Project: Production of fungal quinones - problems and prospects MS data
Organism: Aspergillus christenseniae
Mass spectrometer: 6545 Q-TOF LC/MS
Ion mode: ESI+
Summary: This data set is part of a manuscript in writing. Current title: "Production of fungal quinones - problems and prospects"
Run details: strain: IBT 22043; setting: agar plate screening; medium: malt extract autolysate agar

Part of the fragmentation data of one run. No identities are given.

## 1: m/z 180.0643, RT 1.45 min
121.066; 11 | 134.827; 5 | 138.964; 50 | 156.978; 10 | 180.063; 100

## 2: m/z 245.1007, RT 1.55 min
41.039; 61 | 55.935; 33 | 56.964; 100 | 81.038; 29 | 84.958; 38 | 96.936; 70 | 105.069; 61

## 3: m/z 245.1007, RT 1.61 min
114.937; 23 | 117.071; 19 | 130.048; 26 | 174.979; 31 | 181.016; 100 | 186.040; 25 | 203.053; 30 | 227.023; 22

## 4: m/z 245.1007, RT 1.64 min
139.041; 7 | 141.933; 39 | 166.037; 33 | 181.014; 39 | 185.040; 79 | 203.051; 55 | 245.102; 100

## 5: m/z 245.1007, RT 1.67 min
68.980; 66 | 93.009; 45 | 137.015; 70 | 151.005; 17 | 169.045; 17 | 181.019; 60 | 181.098; 59 | 183.020; 26 | 185.045; 70 | 185.195; 5 | 201.983; 37 | 245.098; 100

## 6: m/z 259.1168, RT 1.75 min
123.042; 33 | 137.055; 23 | 182.987; 46 | 183.016; 4 | 203.909; 49 | 227.088; 100

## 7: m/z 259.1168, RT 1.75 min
44.048; 83 | 120.953; 100 | 129.984; 99 | 138.996; 84 | 150.034; 47 | 168.000; 21

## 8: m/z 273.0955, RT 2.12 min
139.038; 21 | 182.996; 10 | 183.024; 5 | 200.065; 5 | 273.093; 100

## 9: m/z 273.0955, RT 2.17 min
57.032; 8 | 169.022; 2 | 190.945; 9 | 213.036; 12 | 215.138; 8 | 227.098; 2 | 230.997; 10 | 231.049; 4 | 255.050; 5 | 273.095; 100

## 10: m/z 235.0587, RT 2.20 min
109.046; 49 | 120.080; 100 | 123.045; 5 | 168.956; 69

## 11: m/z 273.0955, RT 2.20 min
110.973; 5 | 137.965; 4 | 167.029; 1 | 182.174; 1 | 191.074; 12 | 199.100; 2 | 213.035; 22 | 227.087; 18 | 273.094; 100

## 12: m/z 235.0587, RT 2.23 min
59.048; 23 | 60.043; 31 | 61.014; 4 | 103.054; 100

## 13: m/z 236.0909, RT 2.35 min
59.048; 10 | 129.012; 3 | 151.921; 11 | 236.090; 100

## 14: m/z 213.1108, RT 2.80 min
53.940; 2 | 84.960; 19 | 94.965; 22 | 111.042; 11 | 111.078; 15 | 125.985; 11 | 131.948; 12 | 131.969; 1 | 168.892; 3 | 171.062; 9 | 172.974; 12 | 213.110; 100

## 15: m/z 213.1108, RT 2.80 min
83.940; 75 | 96.959; 32 | 108.012; 100 | 108.057; 4 | 139.037; 29 | 193.064; 34 | 213.111; 46

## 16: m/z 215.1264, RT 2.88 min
43.017; 4 | 56.963; 5 | 94.996; 9 | 118.995; 9 | 151.005; 8 | 155.067; 5 | 174.007; 100 | 175.009; 4 | 183.043; 3 | 187.025; 3 | 215.125; 51

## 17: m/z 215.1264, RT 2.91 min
67.055; 4 | 83.010; 2 | 95.046; 15 | 97.960; 7 | 113.964; 2 | 131.085; 2 | 137.882; 3 | 155.066; 6 | 155.812; 2 | 165.003; 1 | 173.028; 3 | 174.007; 34 | 187.948; 4 | 194.775; 4 | 215.125; 100

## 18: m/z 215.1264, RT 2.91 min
56.964; 100 | 83.010; 9 | 91.108; 12 | 95.046; 41 | 95.986; 46 | 96.959; 7 | 97.055; 28 | 111.043; 83 | 114.996; 15 | 116.058; 11 | 125.957; 24 | 127.974; 23 | 128.001; 33 | 137.004; 47 | 142.817; 9 | 160.966; 51 | 163.008; 75

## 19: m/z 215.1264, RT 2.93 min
67.052; 7 | 95.049; 46 | 108.994; 21 | 122.991; 24 | 128.000; 32 | 155.066; 19 | 174.008; 100 | 174.928; 6 | 215.125; 82

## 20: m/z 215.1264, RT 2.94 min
56.963; 100 | 57.013; 8 | 85.943; 60 | 96.959; 44 | 96.990; 4 | 97.960; 79 | 100.008; 55 | 102.002; 54 | 141.933; 25 | 215.127; 16

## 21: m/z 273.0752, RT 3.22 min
128.107; 14 | 164.870; 2 | 172.035; 5 | 254.916; 2 | 255.844; 1 | 264.058; 9 | 273.074; 100

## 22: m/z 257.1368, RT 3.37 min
57.068; 30 | 95.009; 21 | 111.115; 5 | 125.056; 4 | 186.106; 8 | 197.077; 13 | 211.025; 4 | 257.135; 100

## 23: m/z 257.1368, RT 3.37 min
111.010; 19 | 124.965; 39 | 125.056; 100 | 140.013; 45 | 140.046; 4 | 170.049; 41 | 182.025; 31 | 183.104; 26 | 189.924; 27 | 202.928; 38 | 212.015; 35

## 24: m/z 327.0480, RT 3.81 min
76.965; 29 | 98.991; 9 | 99.091; 45 | 122.027; 13 | 124.063; 38 | 165.061; 36 | 207.140; 88 | 209.104; 16 | 327.048; 100

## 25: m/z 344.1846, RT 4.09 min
69.068; 81 | 93.068; 100 | 98.983; 62 | 120.043; 72 | 145.992; 19 | 198.054; 71 | 199.062; 71 | 214.091; 7 | 217.891; 6 | 242.082; 34 | 298.071; 44 | 337.655; 8

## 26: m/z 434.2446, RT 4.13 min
124.036; 1 | 134.100; 1 | 186.218; 5 | 204.072; 2 | 221.024; 3 | 290.731; 2 | 339.805; 2 | 389.223; 12 | 389.683; 1 | 393.301; 2 | 406.248; 18 | 406.787; 1 | 406.808; 1 | 406.912; 1 | 407.401; 1 | 434.244; 100

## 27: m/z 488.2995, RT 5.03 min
137.094; 27 | 247.011; 14 | 248.981; 4 | 347.185; 3 | 398.144; 9 | 413.261; 18 | 431.277; 21 | 434.251; 11 | 470.284; 31 | 488.299; 100

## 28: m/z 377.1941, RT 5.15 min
83.085; 9 | 143.010; 11 | 202.102; 5 | 203.101; 12 | 359.200; 4 | 375.112; 4 | 375.233; 3 | 377.193; 100

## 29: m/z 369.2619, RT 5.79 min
42.033; 5 | 67.052; 4 | 193.042; 6 | 214.046; 4 | 255.059; 10 | 309.201; 11 | 327.214; 26 | 327.251; 1 | 327.945; 1 | 328.152; 7 | 367.454; 4 | 369.260; 100

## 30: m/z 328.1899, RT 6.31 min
98.982; 71 | 111.012; 3 | 112.112; 3 | 241.115; 16 | 313.151; 5 | 328.189; 100

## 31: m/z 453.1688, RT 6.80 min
69.068; 12 | 224.940; 15 | 436.339; 9 | 453.168; 100

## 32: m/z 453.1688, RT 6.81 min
40.959; 10 | 59.049; 58 | 184.074; 36 | 245.048; 100 | 316.863; 30

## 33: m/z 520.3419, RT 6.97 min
104.106; 13 | 166.061; 1 | 184.073; 10 | 502.331; 6 | 520.340; 100

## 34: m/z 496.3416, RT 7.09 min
104.105; 15 | 184.071; 6 | 283.173; 2 | 341.297; 1 | 450.206; 1 | 478.329; 11 | 479.396; 3 | 479.979; 1 | 496.340; 100

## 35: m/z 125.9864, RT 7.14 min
40.968; 31 | 67.935; 58 | 84.958; 100 | 102.247; 4

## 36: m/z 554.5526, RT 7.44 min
59.048; 2 | 270.279; 12 | 283.260; 4 | 298.310; 11 | 311.295; 6 | 551.917; 1 | 554.552; 100

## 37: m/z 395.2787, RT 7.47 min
109.049; 100 | 164.857; 29

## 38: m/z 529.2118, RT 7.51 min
89.058; 4 | 117.069; 4 | 213.072; 4 | 238.121; 4 | 260.104; 20 | 292.094; 100 | 319.194; 6 | 529.210; 86

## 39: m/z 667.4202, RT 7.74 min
44.048; 2 | 112.109; 7 | 120.045; 5 | 121.047; 3 | 156.101; 2 | 168.099; 4 | 186.221; 3 | 203.117; 9 | 204.081; 2 | 211.144; 4 | 231.112; 44 | 232.114; 4 | 233.126; 2 | 251.174; 6 | 265.210; 2 | 334.090; 3 | 344.196; 1 | 358.217; 2 | 370.208; 2 | 370.708; 2 | 554.324; 2 | 556.348; 12 | 557.198; 2 | 667.418; 100

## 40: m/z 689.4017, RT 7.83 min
131.002; 2 | 387.205; 7 | 387.904; 1 | 491.303; 4 | 491.329; 1 | 643.446; 10 | 643.765; 1 | 686.174; 2 | 689.400; 100

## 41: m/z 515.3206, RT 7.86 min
57.031; 16 | 60.043; 45 | 142.023; 10 | 155.032; 32 | 158.964; 20 | 160.121; 18 | 167.031; 6 | 185.041; 100 | 185.097; 3 | 267.178; 6 | 278.055; 20 | 319.136; 26 | 353.263; 19 | 353.725; 5 | 362.081; 23 | 383.120; 9 | 515.316; 21

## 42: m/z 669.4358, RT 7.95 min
115.078; 5 | 142.122; 3 | 203.115; 4 | 213.159; 8 | 231.112; 58 | 231.199; 2 | 232.072; 2 | 233.129; 6 | 239.174; 4 | 324.225; 3 | 326.245; 19 | 340.263; 2 | 358.209; 6 | 372.227; 15 | 376.912; 4 | 409.313; 6 | 409.334; 3 | 558.365; 4 | 559.365; 2 | 669.434; 100

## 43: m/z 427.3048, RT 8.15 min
92.061; 43 | 96.095; 13 | 188.811; 100 | 197.053; 5 | 245.091; 96 | 313.169; 13

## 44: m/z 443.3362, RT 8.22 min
41.037; 32 | 69.069; 9 | 443.335; 100

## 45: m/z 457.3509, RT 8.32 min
57.068; 36 | 69.031; 3 | 133.099; 26 | 457.348; 100

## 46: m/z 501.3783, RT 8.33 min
69.033; 7 | 121.101; 15 | 123.041; 8 | 369.265; 1 | 501.376; 100

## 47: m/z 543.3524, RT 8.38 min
58.072; 61 | 71.084; 14 | 184.993; 8 | 185.040; 37 | 203.054; 52 | 251.125; 20 | 259.117; 4 | 381.263; 18 | 453.321; 100 | 480.350; 6 | 504.321; 10 | 525.344; 21 | 543.351; 64

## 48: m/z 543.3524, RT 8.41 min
112.013; 43 | 147.117; 37 | 185.041; 80 | 189.044; 23 | 203.046; 22 | 306.012; 67 | 341.301; 31 | 381.298; 100 | 381.336; 6 | 525.335; 58 | 540.953; 10 | 541.556; 8 | 543.351; 17

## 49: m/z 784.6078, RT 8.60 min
113.058; 5 | 184.072; 10 | 417.296; 5 | 697.538; 100 | 698.540; 6 | 710.569; 21 | 725.533; 5 | 784.607; 14

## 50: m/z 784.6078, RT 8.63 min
164.104; 4 | 393.298; 3 | 395.313; 4 | 415.281; 5 | 417.296; 4 | 697.536; 100 | 698.541; 7 | 710.568; 12 | 711.573; 4 | 784.604; 10

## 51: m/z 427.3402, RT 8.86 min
45.033; 25 | 69.068; 52 | 73.027; 72 | 134.072; 32 | 148.867; 6 | 295.190; 8 | 333.186; 57 | 425.383; 5 | 427.338; 100
